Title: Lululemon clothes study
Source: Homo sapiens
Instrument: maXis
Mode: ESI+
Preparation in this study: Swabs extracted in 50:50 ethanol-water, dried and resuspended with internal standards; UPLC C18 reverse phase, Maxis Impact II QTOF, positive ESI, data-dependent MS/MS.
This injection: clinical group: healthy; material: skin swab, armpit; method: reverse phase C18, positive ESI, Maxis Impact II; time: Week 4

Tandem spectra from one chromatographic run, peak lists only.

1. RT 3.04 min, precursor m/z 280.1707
113.060 100
114.061 6
115.065 6
163.075 6
177.113 6
227.131 8
239.072 6
247.086 7
263.149 22
264.151 12

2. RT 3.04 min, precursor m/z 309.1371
81.069 45
127.074 52
151.077 65
163.113 53
231.088 47
275.107 47
290.148 47
290.182 55
291.146 61
307.155 100

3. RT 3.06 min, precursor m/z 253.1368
107.086 62
137.104 57
185.126 53
198.936 70
205.155 53
207.092 53
216.946 49
231.045 47
235.095 51
241.056 100

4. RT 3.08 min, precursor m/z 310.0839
167.071 58
169.039 58
177.015 58
181.068 60
185.042 60
219.057 57
223.060 62
291.101 57
293.171 57
310.088 100

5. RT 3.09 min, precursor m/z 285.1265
99.045 16
136.119 15
158.076 19
166.095 14
168.992 18
206.970 15
209.119 35
210.114 16
261.058 27
285.130 100

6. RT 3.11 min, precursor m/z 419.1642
167.071 40
217.085 75
249.083 39
323.127 43
330.107 100
331.115 79
351.121 48
383.151 66
401.166 89
402.170 44

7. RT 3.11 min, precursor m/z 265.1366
99.043 100
101.025 52
189.125 62
189.161 65
202.083 67
219.101 69
227.058 60
228.049 58
237.078 69
246.073 62

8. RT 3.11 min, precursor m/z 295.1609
139.052 20
140.055 12
141.092 11
161.102 9
168.098 11
204.203 8
221.105 11
279.085 14
285.139 9
295.164 100

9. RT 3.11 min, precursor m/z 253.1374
144.011 11
147.118 14
159.064 11
193.053 16
208.920 14
219.098 13
230.132 14
236.076 16
237.114 15
253.140 100

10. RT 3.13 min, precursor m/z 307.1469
79.050 11
170.193 11
212.116 12
249.112 14
263.085 11
271.055 15
288.167 14
297.034 12
305.139 11
307.151 100

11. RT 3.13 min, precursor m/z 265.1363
83.086 47
188.972 49
190.066 47
206.999 51
209.115 100
218.092 57
235.092 57
238.137 51
249.065 53
249.157 59

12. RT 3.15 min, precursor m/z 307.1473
82.089 8
115.073 7
209.153 7
235.135 9
265.248 8
274.097 8
289.273 6
292.054 9
305.133 6
307.150 100

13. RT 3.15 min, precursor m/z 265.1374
107.084 9
111.076 9
121.028 9
151.111 9
156.132 8
189.130 13
231.136 11
237.115 10
249.149 18
265.139 100

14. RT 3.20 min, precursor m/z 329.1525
113.066 9
187.101 9
202.080 10
211.078 16
293.114 8
302.156 8
313.219 8
327.166 9
327.215 15
329.157 100

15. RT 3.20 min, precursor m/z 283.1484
107.047 75
180.947 68
197.126 63
205.127 75
209.998 82
224.097 60
243.070 68
261.035 58
264.998 60
271.932 100

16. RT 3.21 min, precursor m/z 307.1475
113.040 12
113.058 21
121.044 15
235.868 9
256.094 14
264.114 12
291.101 15
291.132 100
292.136 13
305.120 10

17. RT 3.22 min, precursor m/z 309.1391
99.041 12
99.080 12
167.069 13
183.100 13
209.117 20
273.122 17
291.133 100
292.138 27
307.141 13
309.138 59

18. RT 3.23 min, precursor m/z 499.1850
140.067 98
140.105 79
183.086 84
186.062 81
258.100 77
272.191 77
343.104 100
372.130 91
430.237 79
496.694 93

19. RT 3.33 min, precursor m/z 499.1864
97.026 51
151.040 100
152.041 61
169.053 62
185.082 65
289.146 58
295.084 70
297.095 65
313.088 66
497.267 77

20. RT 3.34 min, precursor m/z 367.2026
181.084 51
251.127 85
280.097 57
293.151 55
309.167 55
350.107 48
359.953 57
365.129 54
365.196 100
365.233 46

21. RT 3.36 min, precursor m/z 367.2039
205.081 12
211.111 14
233.102 13
251.125 30
309.166 47
322.939 17
349.197 16
365.131 29
365.188 29
367.209 100

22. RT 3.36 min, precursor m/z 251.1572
97.075 69
105.068 77
137.010 92
143.110 69
167.113 69
181.924 100
182.997 82
196.989 67
216.143 74
238.112 95

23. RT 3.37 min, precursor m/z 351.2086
105.074 12
111.113 12
183.097 12
223.105 12
333.197 15
333.296 15
334.216 12
349.146 15
349.224 12
351.213 100

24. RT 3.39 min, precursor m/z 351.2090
101.059 87
179.034 71
182.932 79
261.051 100
271.066 89
293.131 92
309.039 71
317.172 76
334.207 68
349.200 87

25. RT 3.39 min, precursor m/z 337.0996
151.021 23
163.047 18
170.123 18
193.076 21
237.115 28
254.087 24
260.084 19
293.871 20
317.179 31
337.104 100

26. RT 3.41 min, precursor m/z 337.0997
125.093 15
207.099 17
223.079 23
239.217 18
274.087 19
304.212 15
320.026 18
335.143 17
335.181 34
337.104 100

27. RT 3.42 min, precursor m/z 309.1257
92.048 37
108.042 27
154.062 27
155.056 22
156.013 44
156.077 100
236.046 21
245.102 33
253.941 22
309.129 58

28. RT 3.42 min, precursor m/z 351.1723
214.988 23
215.059 23
235.095 38
236.099 28
251.081 23
279.914 29
293.133 38
301.139 23
333.200 26
351.177 100

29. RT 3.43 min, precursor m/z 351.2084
189.060 64
193.124 85
223.108 90
226.923 80
235.092 87
251.120 67
272.205 69
333.201 97
334.162 72
349.189 100

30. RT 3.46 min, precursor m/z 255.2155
98.095 28
123.116 31
169.067 26
181.084 31
213.144 27
219.173 27
235.107 34
237.081 27
240.157 29
255.217 100

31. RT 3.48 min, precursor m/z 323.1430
136.126 17
149.060 25
152.122 19
159.082 17
191.100 21
203.098 18
259.089 17
266.108 21
307.151 18
323.147 100

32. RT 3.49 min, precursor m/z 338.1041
93.066 30
151.038 36
171.005 31
209.131 37
228.053 29
235.126 33
241.886 43
277.146 33
319.285 31
338.107 100

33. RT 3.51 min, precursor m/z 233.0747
121.041 56
123.076 100
162.989 61
163.169 67
180.102 61
187.079 86
197.115 89
201.110 61
214.924 78
215.113 64

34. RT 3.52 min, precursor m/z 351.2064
153.071 73
155.182 68
207.139 78
246.144 100
251.166 73
304.921 76
313.081 76
340.071 81
342.105 87
349.196 92

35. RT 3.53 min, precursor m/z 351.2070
155.083 98
163.070 74
168.036 67
177.086 74
201.119 56
218.130 63
307.144 63
333.196 72
349.165 58
349.202 100

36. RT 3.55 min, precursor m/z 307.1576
153.091 10
164.076 15
173.149 14
187.077 12
245.047 10
247.080 11
256.053 11
269.218 12
286.068 10
307.162 100

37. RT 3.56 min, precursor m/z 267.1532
100.955 23
110.079 21
137.055 22
153.093 22
167.115 22
203.149 21
247.083 42
248.088 21
251.141 24
267.156 100

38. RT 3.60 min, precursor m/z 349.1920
107.049 43
113.059 46
141.052 46
153.089 100
169.101 50
183.108 54
189.114 45
280.101 52
305.168 70
319.108 57

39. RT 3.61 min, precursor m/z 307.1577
107.051 69
133.051 55
162.020 100
173.097 88
185.132 53
189.123 64
207.134 52
255.177 69
273.177 52
289.142 52

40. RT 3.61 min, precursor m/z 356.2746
181.044 97
188.075 97
197.118 86
203.112 86
217.002 94
231.027 83
297.137 92
303.154 100
317.119 97
319.165 97

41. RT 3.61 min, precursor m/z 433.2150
147.080 20
180.081 26
187.111 25
233.084 20
307.171 100
308.176 27
319.166 28
349.175 34
361.181 49
385.099 22

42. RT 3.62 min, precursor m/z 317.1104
107.050 95
130.048 100
149.060 86
151.033 54
158.995 92
201.005 89
260.101 91
277.055 64
285.079 61
309.049 84

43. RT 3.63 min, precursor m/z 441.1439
221.046 64
225.106 54
229.109 57
239.026 49
300.083 61
395.185 49
413.119 51
420.164 67
439.181 71
439.230 100

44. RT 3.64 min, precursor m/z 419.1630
167.069 47
205.082 68
217.087 43
264.080 42
315.089 33
316.095 45
330.112 92
369.136 40
383.147 100
401.158 83

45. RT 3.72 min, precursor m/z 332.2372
85.025 76
149.056 100
226.977 88
236.965 79
241.096 88
245.068 76
262.118 82
297.082 82
297.202 82
300.200 88

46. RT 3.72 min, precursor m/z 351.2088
182.053 10
188.059 11
201.088 12
291.170 10
315.171 10
333.210 11
349.160 13
349.195 19
349.675 10
351.214 100

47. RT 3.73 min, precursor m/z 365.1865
117.090 25
178.058 24
229.118 22
261.905 29
279.145 26
309.203 36
325.274 25
344.093 28
348.183 24
365.190 100

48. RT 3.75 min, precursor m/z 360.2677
85.030 16
153.094 15
163.073 16
181.047 27
190.121 19
196.079 18
277.066 16
342.241 17
354.061 16
360.271 100

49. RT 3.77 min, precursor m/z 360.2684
85.031 63
111.118 63
114.016 72
163.072 100
169.088 67
237.023 72
265.186 80
283.193 63
345.920 76
358.689 70

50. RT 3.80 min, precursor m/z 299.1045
83.084 63
123.083 50
145.089 56
157.084 48
159.082 67
196.090 48
237.054 50
263.166 100
281.151 62
281.222 50

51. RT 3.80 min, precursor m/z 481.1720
149.096 20
165.080 19
427.143 35
445.156 23
446.160 31
463.128 22
463.168 41
463.313 20
479.232 23
481.177 100

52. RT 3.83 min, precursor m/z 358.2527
95.086 42
104.107 42
162.019 100
163.075 47
184.074 92
193.126 44
215.059 43
269.172 82
275.117 46
279.128 44

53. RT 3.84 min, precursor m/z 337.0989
107.047 26
177.004 29
180.027 26
219.137 29
248.110 23
254.059 27
299.138 24
317.133 28
323.717 28
335.181 100

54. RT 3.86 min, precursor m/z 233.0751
207.062 12
215.129 19
217.108 20
227.959 23
233.077 100

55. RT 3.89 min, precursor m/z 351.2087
113.059 24
165.085 24
173.092 22
244.102 22
255.187 24
293.178 36
320.118 27
331.919 23
333.202 27
351.213 100

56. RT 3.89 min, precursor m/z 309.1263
95.088 100
99.045 92
111.086 82
141.059 97
163.075 76
175.147 82
205.163 76
250.160 82
275.216 97
293.202 84

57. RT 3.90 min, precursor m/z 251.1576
113.059 11
144.140 12
151.111 11
182.992 10
206.160 8
216.914 8
231.110 10
233.151 9
239.127 9
251.162 100

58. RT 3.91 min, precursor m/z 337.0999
109.030 57
146.055 59
195.106 44
207.102 46
239.115 46
278.184 74
281.141 59
318.719 61
335.177 100
335.215 63

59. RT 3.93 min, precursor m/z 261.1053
113.055 74
153.088 74
200.005 77
205.032 71
208.038 63
208.141 83
209.191 77
215.094 100
217.055 66
251.087 57

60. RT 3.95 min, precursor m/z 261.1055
90.057 90
97.984 73
123.041 100
127.110 80
174.999 77
183.143 93
213.042 87
229.176 67
243.045 63
251.090 93

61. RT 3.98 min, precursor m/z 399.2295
99.045 21
167.041 17
211.121 21
266.147 19
284.098 17
309.186 22
315.107 19
318.144 19
372.126 19
399.235 100

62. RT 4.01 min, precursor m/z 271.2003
81.031 29
137.099 43
139.128 31
145.101 35
159.049 35
197.132 61
212.200 29
213.162 31
253.198 100
254.202 53

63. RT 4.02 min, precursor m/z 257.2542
95.084 4
105.033 8
147.121 4
155.143 12
163.076 30
163.150 4
212.201 84
213.201 18
239.134 4
257.258 100

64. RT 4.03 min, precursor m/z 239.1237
105.032 19
106.036 11
109.101 8
163.074 100
164.071 9
165.083 9
167.102 9
193.081 7
197.086 7
219.116 9

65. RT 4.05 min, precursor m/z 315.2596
95.085 27
123.081 33
149.062 61
150.065 48
203.146 24
212.139 27
212.198 100
213.202 37
257.237 23
295.190 29

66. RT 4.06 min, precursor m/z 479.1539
271.203 37
272.209 13
309.144 16
327.162 14
345.170 16
443.138 100
444.144 17
461.148 32
464.145 13
479.160 56

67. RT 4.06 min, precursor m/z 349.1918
114.033 79
142.078 82
146.053 79
157.099 74
229.082 74
253.199 100
266.176 67
303.189 64
332.185 82
335.138 67

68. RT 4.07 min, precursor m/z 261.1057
123.080 86
185.161 63
197.095 77
209.061 54
215.128 60
221.028 60
227.166 74
235.978 63
241.118 100
243.160 60

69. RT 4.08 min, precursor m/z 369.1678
121.135 22
197.133 41
213.163 29
251.109 22
253.193 100
254.205 32
271.209 26
280.941 28
311.134 33
352.165 27

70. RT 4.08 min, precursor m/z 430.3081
111.049 38
142.936 68
145.048 34
155.071 100
192.166 35
204.122 45
261.132 35
295.200 38
389.040 36
398.084 40

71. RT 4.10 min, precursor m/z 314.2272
85.026 40
135.101 25
149.057 38
153.127 64
153.155 34
171.136 94
255.160 100
256.157 25
271.210 24
301.156 25

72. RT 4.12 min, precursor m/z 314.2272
85.028 29
149.056 12
153.111 10
153.129 25
171.134 16
180.145 11
189.150 13
255.157 50
295.154 10
314.231 100

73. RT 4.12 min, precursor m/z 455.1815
93.072 27
109.062 25
111.042 28
121.065 28
125.099 37
231.018 25
319.182 25
423.272 27
453.212 100
455.187 74

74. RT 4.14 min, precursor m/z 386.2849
107.089 7
125.095 7
127.114 6
133.097 6
227.139 7
231.076 6
257.131 6
351.173 6
369.152 6
386.290 100

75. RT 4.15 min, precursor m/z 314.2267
109.064 58
153.130 74
180.070 78
212.165 58
231.282 84
240.105 56
255.201 54
277.213 100
279.202 60
296.231 54

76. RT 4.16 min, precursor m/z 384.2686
81.072 73
99.082 100
123.067 71
144.100 79
187.141 65
189.169 90
223.168 88
349.217 69
367.263 75
382.253 96

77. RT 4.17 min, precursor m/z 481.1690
208.959 31
253.204 33
345.173 45
347.193 47
407.131 35
425.132 34
443.145 100
446.166 39
447.169 31
479.158 55

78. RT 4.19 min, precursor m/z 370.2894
91.052 100
123.115 62
185.137 55
223.162 55
253.196 95
265.160 57
271.223 60
272.110 58
353.174 65
355.219 58

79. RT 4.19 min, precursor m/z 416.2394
79.055 74
167.066 72
175.160 74
193.078 67
196.143 70
259.207 96
277.216 100
278.224 72
335.217 74
357.208 72

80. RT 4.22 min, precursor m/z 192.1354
119.034 24
137.052 23
161.061 13
167.948 19
169.965 15
174.967 14
192.138 100

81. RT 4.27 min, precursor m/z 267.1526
113.968 92
181.157 100
207.062 97
212.914 69
213.083 92
225.148 69
251.185 97
262.098 44

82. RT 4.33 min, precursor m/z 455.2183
93.070 100
227.067 84
233.081 77
255.162 68
295.728 84
330.952 66
355.238 73
371.255 70
424.244 80
441.174 66

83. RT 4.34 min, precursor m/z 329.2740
85.032 28
95.086 29
166.121 28
185.156 31
191.028 24
226.218 100
227.213 38
249.123 34
269.174 39
273.218 27

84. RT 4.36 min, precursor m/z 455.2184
100.077 52
167.090 67
209.027 54
223.067 52
229.106 52
229.136 52
285.119 100
323.154 71
357.742 73
453.214 56

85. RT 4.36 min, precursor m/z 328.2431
85.028 87
129.068 47
156.099 56
185.153 57
218.077 47
226.217 33
259.047 46
267.097 40
269.177 100
270.188 37

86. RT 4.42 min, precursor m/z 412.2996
85.030 58
142.934 54
235.111 58
263.231 68
335.248 58
350.804 54
375.217 100
396.211 56
403.146 60
410.289 75

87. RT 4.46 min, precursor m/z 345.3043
81.044 12
113.059 16
165.147 14
240.233 100
241.214 17
259.051 14
284.225 13
321.121 12
327.224 17
327.299 14

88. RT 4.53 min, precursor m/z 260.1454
101.061 6
113.059 100
115.078 5
161.022 4
187.137 4
241.109 9
243.123 6
244.128 6
249.065 5
251.131 6

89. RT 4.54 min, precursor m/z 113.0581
112.516 6
113.059 100
113.314 4

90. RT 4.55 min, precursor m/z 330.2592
85.028 25
111.082 22
114.061 35
129.055 28
131.053 24
165.124 25
171.051 22
259.044 22
271.192 22
330.263 100

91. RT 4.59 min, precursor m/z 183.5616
125.059 53
143.001 53
159.967 57
161.008 50
163.028 78
163.049 47
172.058 100
179.023 77
181.032 48
181.063 58

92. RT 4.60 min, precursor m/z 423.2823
183.180 3
240.232 100
241.200 2
241.235 15

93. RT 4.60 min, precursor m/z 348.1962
113.059 100
114.062 15
115.065 5
157.121 9
241.235 13
242.238 14
243.243 14
244.239 7
346.308 5
348.197 6

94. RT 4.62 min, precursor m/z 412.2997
95.084 6
99.083 6
100.087 7
119.085 7
133.104 10
137.098 7
144.099 12
149.137 7
251.198 17
412.305 100

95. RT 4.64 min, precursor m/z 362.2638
126.052 22
240.232 100
241.234 26
256.155 13
262.218 43
278.178 10
296.188 10
307.271 62
337.257 10
362.268 38

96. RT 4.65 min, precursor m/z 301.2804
113.071 8
157.086 6
160.123 10
165.170 7
183.195 5
199.107 5
240.232 100
241.235 19
242.234 19
282.144 6

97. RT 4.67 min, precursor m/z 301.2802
85.096 4
113.062 4
239.741 3
240.231 100
241.234 24
243.166 4
252.123 4
255.145 4
283.249 4
301.284 63

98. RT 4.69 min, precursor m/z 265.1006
187.096 14
187.142 18
230.885 13
231.136 7
233.121 14
247.129 11
257.109 14
265.104 100

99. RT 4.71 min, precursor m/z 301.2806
204.998 14
212.923 14
240.232 100
241.240 15
257.121 13
260.916 12
263.089 12
283.146 13
288.150 15
301.282 81

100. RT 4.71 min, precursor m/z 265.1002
80.968 21
215.058 64
247.079 75
249.187 71
251.093 100

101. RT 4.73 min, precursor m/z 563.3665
126.099 12
177.055 13
191.138 11
227.142 12
273.158 11
337.110 17
374.662 16
465.815 12
561.349 17
563.375 100

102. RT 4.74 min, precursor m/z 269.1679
181.122 30
223.093 23
223.130 76
224.131 29
225.139 30
244.037 22
245.043 22
250.948 28
254.262 22
269.171 100

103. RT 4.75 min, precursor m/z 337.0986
222.068 86
277.159 77
279.145 91
305.019 74
305.158 83
310.195 94
317.296 77
319.179 100
327.097 80
335.175 83

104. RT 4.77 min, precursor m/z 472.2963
137.132 7
165.913 8
191.144 7
227.133 9
409.279 7
411.199 7
415.277 8
450.496 7
454.297 17
472.302 100

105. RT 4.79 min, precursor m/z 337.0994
193.156 55
240.234 59
241.078 55
244.996 64
246.219 59
279.131 61
293.217 86
322.256 66
334.850 61
335.177 100

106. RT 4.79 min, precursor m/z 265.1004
91.056 11
121.098 18
135.076 11
187.118 10
221.010 20
226.042 14
246.238 14
249.150 15
254.151 19
265.104 100

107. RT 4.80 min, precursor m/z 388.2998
85.029 19
85.047 20
145.053 20
149.025 19
195.129 22
350.159 19
360.683 19
370.307 20
386.293 34
388.302 100

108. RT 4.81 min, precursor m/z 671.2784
169.083 68
175.110 66
315.118 60
361.701 68
425.261 68
458.136 100
505.727 86
627.278 66
667.804 98
669.360 94

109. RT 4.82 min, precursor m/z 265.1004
95.086 15
139.032 17
188.108 16
191.163 13
192.070 20
218.006 13
227.124 21
254.133 16
263.147 16
265.103 100

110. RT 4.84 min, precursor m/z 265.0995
141.982 86
150.099 97
173.094 86
177.126 97
191.929 100
197.134 94
223.122 86
228.934 77
245.151 77
256.929 77

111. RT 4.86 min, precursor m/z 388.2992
144.102 80
152.079 77
209.191 89
211.136 83
235.208 86
323.200 80
352.847 100
366.141 83
371.165 86
386.287 83

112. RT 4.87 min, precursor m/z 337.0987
97.065 23
110.099 23
159.081 17
175.096 18
230.198 24
319.203 21
331.074 20
334.711 19
335.219 32
337.103 100

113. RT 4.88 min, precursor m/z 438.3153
97.101 89
99.101 100
153.071 86
163.141 81
185.112 100
252.879 81
254.246 94
277.215 86
277.274 78
307.105 75

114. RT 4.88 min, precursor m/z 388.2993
144.109 19
177.160 19
263.085 20
273.006 14
329.232 14
329.858 14
368.019 15
377.194 15
386.289 17
388.305 100

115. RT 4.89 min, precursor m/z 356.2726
85.025 42
107.099 38
144.101 59
195.172 43
213.180 57
290.955 42
297.205 100
308.884 38
330.162 41
354.176 36

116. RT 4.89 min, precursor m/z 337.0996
141.092 14
173.152 17
184.127 14
197.044 16
255.123 20
308.178 15
319.192 15
329.666 20
333.019 13
337.103 100

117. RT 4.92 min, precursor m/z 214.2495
96.089 34
99.077 27
167.953 23
172.113 8
174.967 28
181.019 19
195.145 22
197.120 22
214.252 100

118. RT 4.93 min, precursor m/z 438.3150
79.053 69
99.077 100
164.150 54
179.144 100
232.233 56
272.881 66
307.200 59
337.289 58
362.254 59
436.254 66
